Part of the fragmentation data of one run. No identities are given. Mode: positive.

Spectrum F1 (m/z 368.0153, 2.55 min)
{363.0121, 234};
{362.9705, 65};
{345.0002, 1000};
{326.9904, 170};
{309.9357, 50};
{290.0122, 81};
{111.8831, 37};
{86.0512, 34};
{58.9959, 33}

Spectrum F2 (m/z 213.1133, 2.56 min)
{213.1132, 1000};
{208.0064, 100};
{189.9961, 614};
{188.2178, 57};
{171.9853, 227};
{111.1445, 54};
{102.8998, 53};
{88.0758, 270};
{69.9478, 45}

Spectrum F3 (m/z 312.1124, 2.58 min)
{312.1130, 834};
{284.0815, 257};
{283.0793, 1000};
{282.0762, 109};
{266.0807, 30};
{240.0922, 133};
{239.0898, 708};
{238.0864, 166};
{211.0949, 60};
{211.0588, 108};
{210.0547, 18};
{183.0627, 30};
{156.0119, 29}

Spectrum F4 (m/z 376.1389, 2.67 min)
{376.1410, 21};
{309.6726, 20};
{301.1264, 47};
{300.1227, 667};
{254.0817, 123};
{250.9725, 22};
{228.1005, 29};
{227.0892, 66};
{226.0865, 779};
{226.0642, 30};
{214.0874, 24};
{199.0945, 87};
{198.0914, 1000};
{106.8965, 17}

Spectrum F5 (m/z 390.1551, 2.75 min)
{390.1564, 501};
{386.0037, 16};
{358.1289, 91};
{316.1193, 20};
{298.1071, 87};
{284.0918, 225};
{270.0767, 186};
{252.0656, 229};
{229.1103, 164};
{226.0865, 137};
{215.0909, 65};
{214.0865, 1000};
{198.0922, 17};
{145.9274, 15}

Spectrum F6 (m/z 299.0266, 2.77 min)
{299.0267, 421};
{185.0094, 30};
{184.0066, 1000};
{177.9745, 12};
{148.0507, 225};
{138.0552, 91};
{136.0396, 258};
{120.0446, 234};
{116.0278, 217};
{108.0445, 50};
{93.0336, 152};
{65.0391, 107}

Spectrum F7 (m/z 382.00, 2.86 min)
{377.0012, 161};
{376.9580, 44};
{358.9896, 1000};
{340.9787, 79};
{276.7658, 38};
{210.1543, 44};
{200.8689, 42};
{159.0649, 53};
{156.0688, 63};
{140.0177, 34};
{130.0653, 34};
{110.0968, 30};
{108.0445, 165};
{79.0854, 29}

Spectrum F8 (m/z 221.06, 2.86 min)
{221.0593, 1000};
{187.0937, 22};
{186.0903, 457};
{185.0825, 172};
{170.0716, 7};
{169.0638, 12};
{159.0797, 8};
{108.0684, 36};
{107.0604, 17}

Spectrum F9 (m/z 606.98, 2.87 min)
{413.2994, 66};
{377.0004, 120};
{358.9897, 1000};
{340.9807, 121};
{254.2515, 56};
{156.0114, 61};
{108.9079, 48};
{84.9801, 42}

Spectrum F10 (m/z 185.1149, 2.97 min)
{185.1152, 773};
{162.0070, 305};
{153.0545, 53};
{143.9972, 147};
{134.0126, 56};
{120.9809, 56};
{120.9652, 39};
{108.0695, 43};
{102.9704, 203};
{95.0163, 35};
{93.0367, 45};
{84.9600, 1000};
{61.0109, 44}

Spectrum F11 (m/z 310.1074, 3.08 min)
{310.1074, 1000};
{282.0765, 350};
{277.0064, 16};
{239.0891, 17};
{238.0866, 271};
{210.0901, 19};
{184.9110, 15};
{177.9085, 14};
{151.0744, 16}

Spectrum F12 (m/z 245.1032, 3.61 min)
{245.1032, 1000};
{240.9117, 106};
{230.0805, 303};
{173.0588, 260};
{153.9013, 60};
{121.1015, 69};
{93.0880, 63}

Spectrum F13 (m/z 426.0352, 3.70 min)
{426.0372, 39};
{329.0262, 384};
{247.0554, 49};
{183.0917, 44};
{156.0811, 99};
{156.0114, 1000};
{154.1036, 23};
{116.0277, 81};
{108.0443, 156};
{100.1273, 22};
{92.0496, 34}

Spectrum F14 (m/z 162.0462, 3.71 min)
{145.0402, 44};
{144.0440, 69};
{140.0297, 319};
{139.9823, 916};
{138.9860, 89};
{138.0341, 187};
{134.0601, 71};
{116.9661, 410};
{105.0336, 1000};
{102.9702, 191};
{91.0546, 54};
{84.9598, 797};
{80.9452, 184};
{79.0214, 74}

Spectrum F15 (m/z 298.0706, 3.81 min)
{277.8578, 216};
{256.0623, 282};
{235.9836, 226};
{232.9284, 1000};
{172.9946, 247};
{88.8885, 225}

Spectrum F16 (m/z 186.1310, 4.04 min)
{163.1151, 1000};
{163.0025, 82};
{145.1045, 210};
{135.0079, 138};
{102.9706, 67};
{95.0159, 295};
{93.0367, 584};
{84.9599, 360};
{81.0006, 64};
{79.0212, 485};
{77.0057, 57};
{75.0263, 167};
{62.9900, 73};
{61.0108, 221}

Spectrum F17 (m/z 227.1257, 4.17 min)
{227.1254, 1000};
{91.3079, 31};
{90.9769, 159};
{60.6776, 28}

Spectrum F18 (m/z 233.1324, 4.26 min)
{233.1326, 1000};
{218.1092, 140};
{205.1014, 117};
{204.0933, 56};
{203.0850, 22};
{192.0928, 17};
{191.0856, 131};
{178.0778, 39};
{155.0856, 81};
{141.0698, 18};
{129.0698, 20};
{117.0699, 147};
{105.0699, 232};
{91.0543, 441}

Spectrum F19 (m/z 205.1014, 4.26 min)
{205.1012, 1000};
{203.0854, 118};
{190.0772, 50};
{189.0711, 5};
{113.9638, 9};
{84.9601, 16}

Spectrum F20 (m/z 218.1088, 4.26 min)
{218.1091, 1000};
{204.0887, 20};
{203.0853, 244};
{202.0783, 24};
{66.0161, 5}

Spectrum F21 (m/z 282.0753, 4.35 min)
{282.0769, 524};
{258.9365, 217};
{236.1431, 1000};
{235.1372, 279};
{198.0911, 354};
{181.0905, 217};
{119.0768, 282};
{118.0733, 793};
{106.0732, 330};
{92.0576, 327};
{91.0544, 228}

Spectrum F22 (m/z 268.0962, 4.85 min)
{268.0969, 1000};
{240.1018, 17};
{213.1106, 12};
{212.1072, 160};
{184.1121, 59}

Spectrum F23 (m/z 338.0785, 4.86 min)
{338.0760, 1000};
{315.8862, 104};
{188.1924, 63};
{188.0512, 66};
{117.0252, 62};
{70.0932, 53};
{50.8964, 45}

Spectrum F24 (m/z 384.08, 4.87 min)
{384.0752, 1000};
{348.2398, 41};
{346.0968, 159};
{334.0965, 71};
{328.0851, 300};
{316.0857, 375};
{310.0747, 56};
{233.9748, 37};
{139.9442, 38};
{107.8695, 33}

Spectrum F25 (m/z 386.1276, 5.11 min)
{386.1284, 1000};
{357.7686, 33};
{320.1494, 31};
{305.1283, 30};
{293.0701, 33};
{291.0046, 31};
{231.1241, 318};
{230.1159, 328};
{229.1086, 649};
{223.9692, 29};
{215.0930, 39};
{156.0118, 157};
{108.0445, 113};
{106.0650, 37}

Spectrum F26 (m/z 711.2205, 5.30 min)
{439.1194, 17};
{417.1057, 28};
{416.1022, 280};
{399.0946, 99};
{398.0914, 1000};
{388.0714, 13};
{370.0596, 51};
{360.0765, 21};
{346.0964, 28};
{334.0960, 34};
{328.0854, 23};
{316.0856, 149};
{298.0739, 32}

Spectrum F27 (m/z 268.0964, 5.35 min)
{268.0968, 1000};
{240.1019, 11};
{213.1106, 6};
{212.1071, 112};
{184.1121, 40}

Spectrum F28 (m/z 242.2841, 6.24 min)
{242.2845, 1000};
{161.1940, 20};
{86.9046, 17};
{85.1014, 180};
{71.0859, 307};
{67.9090, 15};
{57.0704, 412}

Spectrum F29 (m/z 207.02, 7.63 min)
{184.0018, 110};
{165.9913, 68};
{165.1140, 12};
{156.9908, 50};
{143.9967, 15};
{142.9748, 14};
{138.9800, 17};
{133.9748, 377};
{116.9725, 49};
{115.9642, 1000};
{114.9650, 12};
{113.9637, 28};
{84.9598, 40};
{84.9460, 15}

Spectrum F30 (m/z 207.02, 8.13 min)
{184.0016, 111};
{165.9910, 66};
{156.9908, 60};
{142.9750, 13};
{138.9799, 13};
{133.9747, 373};
{116.9723, 53};
{115.9641, 1000};
{113.9638, 14};
{102.9564, 12};
{84.9458, 12}

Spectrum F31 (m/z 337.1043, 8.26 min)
{337.1035, 1000};
{309.8983, 46};
{308.9008, 83};
{232.8712, 56};
{218.8687, 89};
{97.9429, 33}

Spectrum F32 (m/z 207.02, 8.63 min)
{207.0179, 10};
{184.0016, 114};
{165.9910, 68};
{156.9907, 62};
{142.9751, 13};
{138.9800, 17};
{133.9747, 369};
{116.9722, 59};
{115.9641, 1000};
{113.9637, 12};
{102.9562, 11};
{84.9458, 13};
{74.9374, 10}

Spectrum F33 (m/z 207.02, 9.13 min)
{207.0175, 10};
{184.0016, 111};
{165.9910, 67};
{156.9907, 65};
{142.9750, 12};
{138.9800, 15};
{133.9747, 370};
{116.9723, 53};
{115.9641, 1000};
{113.9637, 14};
{102.9563, 13};
{84.9458, 12}

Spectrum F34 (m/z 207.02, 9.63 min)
{184.0019, 101};
{165.9912, 58};
{165.1137, 11};
{156.9909, 57};
{138.9801, 14};
{133.9748, 357};
{116.9724, 57};
{115.9642, 1000};
{102.9564, 14};
{84.9459, 13}

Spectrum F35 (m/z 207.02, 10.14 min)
{184.0019, 111};
{165.9913, 62};
{165.1138, 21};
{156.9908, 58};
{138.9805, 17};
{133.9749, 367};
{116.9727, 47};
{115.9643, 1000}

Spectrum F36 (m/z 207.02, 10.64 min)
{184.0016, 118};
{165.9911, 76};
{165.1139, 21};
{156.9911, 70};
{138.9800, 27};
{133.9747, 372};
{116.9726, 43};
{115.9642, 1000}

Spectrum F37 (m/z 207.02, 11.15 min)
{184.0017, 104};
{165.9916, 71};
{165.1139, 15};
{156.9909, 42};
{142.9756, 10};
{133.9749, 356};
{116.9721, 68};
{115.9642, 1000}

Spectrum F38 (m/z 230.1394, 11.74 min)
{230.1415, 1000};
{211.1260, 156};
{210.9928, 17};
{190.0970, 73};
{190.0587, 26};
{189.1140, 69};
{188.1196, 29};
{175.7899, 19};
{152.1610, 17};
{149.0714, 31};
{148.0870, 204};
{134.1648, 18};
{110.1124, 15};
{70.8967, 15}

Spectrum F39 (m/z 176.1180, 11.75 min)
{176.1184, 1000};
{161.0947, 34};
{159.0917, 33};
{159.0658, 32};
{158.0715, 41};
{149.1077, 22};
{148.1120, 27};
{148.0871, 63};
{137.0948, 35};
{136.0994, 44};
{136.0870, 48};
{135.0917, 81};
{135.0665, 25};
{134.0712, 55}

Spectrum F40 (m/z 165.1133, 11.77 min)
{165.1137, 1000};
{149.0822, 77};
{148.0869, 729};
{147.0917, 43};
{125.0822, 321};
{125.0712, 54};
{124.0870, 478};
{123.0916, 74};
{115.9641, 50};
{107.0604, 179};
{83.0605, 768};
{67.0294, 27};
{66.0342, 51};
{59.0608, 73}

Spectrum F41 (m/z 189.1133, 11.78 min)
{189.1143, 1000};
{173.1077, 17};
{173.0822, 79};
{172.0871, 174};
{171.0924, 17};
{162.1032, 14};
{161.1079, 17};
{149.0828, 63};
{149.0710, 40};
{148.0870, 203};
{147.0917, 36};
{132.0560, 21};
{108.0557, 62};
{107.0605, 79}

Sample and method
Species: Mus musculus
Instrument: Q Exactive
Study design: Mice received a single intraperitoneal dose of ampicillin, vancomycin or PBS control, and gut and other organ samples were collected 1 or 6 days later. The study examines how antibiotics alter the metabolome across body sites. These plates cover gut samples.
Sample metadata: run type: standard; extract: methanol-water (1:1); method: reverse phase C18, positive ESI, Q Exactive
Project: ABX 3D Mouse Plates 1-16
